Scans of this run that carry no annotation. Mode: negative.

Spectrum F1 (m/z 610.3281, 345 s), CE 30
566.389 14.8, 610.336 100.0

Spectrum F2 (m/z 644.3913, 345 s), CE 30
570.346 16.4, 600.354 46.2, 600.378 50.3, 600.397 12.6, 614.378 17.0, 644.390 100.0

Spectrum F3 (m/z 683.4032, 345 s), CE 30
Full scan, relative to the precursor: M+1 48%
653.384 2.4, 683.404 100.0

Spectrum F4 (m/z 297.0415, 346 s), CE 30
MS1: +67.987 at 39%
61.988 38.5, 135.028 18.9, 149.012 79.6, 210.075 70.9, 235.033 100.0, 235.171 50.0

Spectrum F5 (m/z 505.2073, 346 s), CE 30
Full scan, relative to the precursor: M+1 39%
173.096 7.6, 312.162 5.1, 414.199 40.9, 423.179 3.0, 441.207 97.9, 490.178 6.4, 505.208 100.0

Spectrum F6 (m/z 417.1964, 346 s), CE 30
59.015 83.5, 61.989 17.1, 75.007 9.4, 128.040 98.4, 149.077 26.6, 243.086 67.8, 256.076 34.8, 338.128 100.0

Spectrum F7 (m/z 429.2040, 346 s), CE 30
59.016 28.5, 87.063 6.9, 128.030 46.2, 135.032 17.3, 145.097 13.4, 146.105 13.5, 184.068 25.2, 198.083 20.9, 215.118 16.3, 300.155 12.9, 314.178 19.7, 369.216 14.3, 384.842 29.1, 429.202 100.0

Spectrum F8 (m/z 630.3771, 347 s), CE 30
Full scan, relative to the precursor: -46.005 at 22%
542.324 8.6, 556.339 20.9, 586.355 100.0, 612.299 5.5, 630.381 78.9

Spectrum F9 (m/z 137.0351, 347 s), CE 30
76.973 100.0

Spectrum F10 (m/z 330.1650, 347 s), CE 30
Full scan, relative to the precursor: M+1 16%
88.040 12.7, 127.053 60.8, 130.083 100.0, 130.093 30.8, 138.056 63.4, 155.082 84.0, 157.134 33.8, 268.170 22.1

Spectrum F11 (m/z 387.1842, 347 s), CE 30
59.012 59.4, 130.084 44.1, 167.037 100.0, 343.200 35.8

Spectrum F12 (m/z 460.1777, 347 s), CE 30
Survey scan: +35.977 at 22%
118.048 100.0

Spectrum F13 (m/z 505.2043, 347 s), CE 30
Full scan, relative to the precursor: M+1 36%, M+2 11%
441.202 100.0

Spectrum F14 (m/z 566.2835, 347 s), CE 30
566.216 100.0

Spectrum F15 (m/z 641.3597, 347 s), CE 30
641.319 20.3, 641.387 100.0

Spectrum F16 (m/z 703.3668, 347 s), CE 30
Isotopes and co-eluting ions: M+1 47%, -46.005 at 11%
673.369 16.7, 703.372 100.0

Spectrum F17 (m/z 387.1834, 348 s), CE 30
59.015 100.0, 61.987 92.2, 74.022 89.6

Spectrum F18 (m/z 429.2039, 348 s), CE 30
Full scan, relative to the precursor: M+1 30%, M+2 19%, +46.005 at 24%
88.043 6.4, 159.078 17.2, 215.115 100.0, 215.128 70.0, 230.116 31.0, 243.150 42.5

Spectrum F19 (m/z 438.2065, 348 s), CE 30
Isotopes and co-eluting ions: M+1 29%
153.079 100.0, 284.128 48.1, 321.127 42.6, 323.181 17.1

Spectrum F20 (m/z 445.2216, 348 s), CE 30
383.181 39.3, 397.205 100.0, 415.228 81.8, 427.210 62.2

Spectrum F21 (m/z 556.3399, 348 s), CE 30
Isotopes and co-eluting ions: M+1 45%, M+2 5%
285.208 1.2, 300.194 5.1, 556.343 100.0

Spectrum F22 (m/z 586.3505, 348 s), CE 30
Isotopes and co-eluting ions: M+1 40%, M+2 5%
187.084 4.7, 542.320 100.0, 542.341 56.0

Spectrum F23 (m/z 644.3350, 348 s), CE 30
59.015 41.8, 600.366 100.0

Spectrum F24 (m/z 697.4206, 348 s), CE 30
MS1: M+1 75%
667.415 4.3, 679.351 8.8, 697.425 100.0

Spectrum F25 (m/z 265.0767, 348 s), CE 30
59.014 20.1, 79.962 6.7, 96.959 100.0, 100.972 5.6, 182.926 10.1

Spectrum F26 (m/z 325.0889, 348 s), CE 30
59.015 41.9, 149.075 100.0, 220.042 40.5

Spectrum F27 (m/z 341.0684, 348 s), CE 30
59.012 100.0, 249.990 45.7

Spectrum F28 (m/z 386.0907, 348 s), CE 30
45.994 8.0, 61.989 100.0

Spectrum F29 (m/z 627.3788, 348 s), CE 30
627.245 2.9, 627.297 17.7, 627.380 100.0, 627.403 11.8

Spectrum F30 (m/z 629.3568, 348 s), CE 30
128.035 1.3, 585.330 5.7, 585.355 8.5, 611.316 21.8, 629.353 100.0

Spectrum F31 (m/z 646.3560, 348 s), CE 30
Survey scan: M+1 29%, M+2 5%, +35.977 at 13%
572.335 32.5, 602.352 100.0, 616.345 42.2, 616.375 16.9

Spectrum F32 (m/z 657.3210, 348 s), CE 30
317.055 21.4, 613.360 44.6, 657.319 100.0

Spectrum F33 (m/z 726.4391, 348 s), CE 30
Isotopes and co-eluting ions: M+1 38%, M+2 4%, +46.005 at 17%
726.443 100.0, 726.468 100.0

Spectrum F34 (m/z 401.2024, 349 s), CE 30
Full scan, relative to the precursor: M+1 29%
59.015 35.2, 61.987 62.3, 125.024 9.3, 401.201 100.0

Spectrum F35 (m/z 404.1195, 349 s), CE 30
45.996 8.1, 61.989 100.0, 316.124 28.2

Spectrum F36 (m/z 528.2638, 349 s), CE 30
528.254 100.0

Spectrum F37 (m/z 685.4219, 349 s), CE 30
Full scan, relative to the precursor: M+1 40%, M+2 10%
540.973 5.7, 641.392 18.1, 641.430 12.5, 685.423 100.0

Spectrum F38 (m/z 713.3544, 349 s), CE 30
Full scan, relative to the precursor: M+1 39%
713.356 100.0, 713.385 52.5, 713.440 49.1

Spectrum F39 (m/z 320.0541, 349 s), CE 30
59.015 1.4, 61.990 2.8, 82.960 12.9, 96.978 10.5, 101.027 8.9, 126.028 8.0, 166.981 4.6, 226.020 8.0, 227.018 13.4, 228.010 33.5, 320.058 100.0

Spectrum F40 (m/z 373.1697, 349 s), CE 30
59.014 20.9, 82.029 8.2, 130.091 31.0, 171.043 11.9, 173.101 11.9, 201.116 12.9, 257.207 33.9, 338.131 100.0

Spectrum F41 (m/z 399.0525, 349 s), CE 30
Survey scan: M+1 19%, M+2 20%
59.015 5.3, 122.970 5.3, 164.991 4.4, 175.006 6.3, 183.013 2.8, 204.980 2.0, 220.950 11.7, 225.009 10.3, 246.977 12.4, 316.051 2.4, 317.056 100.0, 339.025 3.8, 355.011 2.6

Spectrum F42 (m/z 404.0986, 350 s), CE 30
61.989 100.0, 200.055 1.8, 330.127 1.6, 360.151 6.6

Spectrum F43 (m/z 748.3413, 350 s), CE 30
748.334 90.6, 748.381 100.0

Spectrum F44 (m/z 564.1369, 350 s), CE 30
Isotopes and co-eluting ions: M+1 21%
61.989 100.0, 258.187 34.7, 366.169 10.3, 546.275 50.5

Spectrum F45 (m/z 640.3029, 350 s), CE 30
610.385 27.1, 640.305 100.0

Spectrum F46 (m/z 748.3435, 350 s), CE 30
748.340 100.0, 748.364 26.7, 748.394 6.7, 748.424 20.0

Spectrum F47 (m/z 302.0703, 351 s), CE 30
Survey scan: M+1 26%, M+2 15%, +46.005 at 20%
61.989 100.0

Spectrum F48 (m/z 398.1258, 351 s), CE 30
61.989 100.0, 158.045 45.6

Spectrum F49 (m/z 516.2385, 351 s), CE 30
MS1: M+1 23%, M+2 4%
516.249 100.0, 516.313 32.0

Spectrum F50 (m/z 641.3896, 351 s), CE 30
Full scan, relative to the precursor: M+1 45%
641.307 1.3, 641.396 100.0

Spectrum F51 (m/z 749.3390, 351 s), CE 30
705.345 100.0

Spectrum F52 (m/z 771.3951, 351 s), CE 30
771.387 100.0

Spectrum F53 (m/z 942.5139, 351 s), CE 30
942.494 28.2, 942.518 100.0

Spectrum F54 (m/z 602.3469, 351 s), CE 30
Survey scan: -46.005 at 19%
259.185 2.0, 558.355 2.9, 572.317 7.3, 572.345 8.0, 584.368 1.5, 600.396 4.5, 602.350 100.0

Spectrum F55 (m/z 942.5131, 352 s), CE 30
816.790 1.1, 898.804 2.4, 942.512 100.0

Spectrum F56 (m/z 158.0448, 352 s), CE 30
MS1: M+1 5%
71.013 100.0

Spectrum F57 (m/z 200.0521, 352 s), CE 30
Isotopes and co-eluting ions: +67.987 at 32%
41.997 25.1, 74.022 100.0

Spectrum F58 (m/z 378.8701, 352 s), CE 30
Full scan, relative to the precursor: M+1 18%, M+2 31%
59.017 5.5, 166.947 4.6, 188.932 9.8, 188.942 24.5, 228.920 10.8, 272.902 100.0, 272.914 20.6, 290.893 18.2, 294.880 12.2, 294.894 82.6, 294.911 58.1, 334.865 13.0, 334.885 65.2, 334.904 39.1, 378.866 34.6

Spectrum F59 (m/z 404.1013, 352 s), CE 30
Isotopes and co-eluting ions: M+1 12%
61.989 100.0

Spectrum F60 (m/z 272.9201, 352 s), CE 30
59.986 2.2, 82.975 8.7, 116.929 4.1, 188.939 100.0, 206.949 2.8

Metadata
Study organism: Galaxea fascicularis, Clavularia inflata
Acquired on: ABI Sciex 6600 TripleTOF
Study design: Two symbiotic corals, the stony coral Galaxea fascicularis and the soft coral Clavularia inflata, were exposed to acute heat stress (33 °C for 72 h) or kept at 27 °C. Whole holobiont metabolomes were compared to identify lineage-specific thermal responses.
This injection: time: 72 h; material: whole coral holobiont; method: HILIC, negative mode; treatment: heat stress (33 °C)
Data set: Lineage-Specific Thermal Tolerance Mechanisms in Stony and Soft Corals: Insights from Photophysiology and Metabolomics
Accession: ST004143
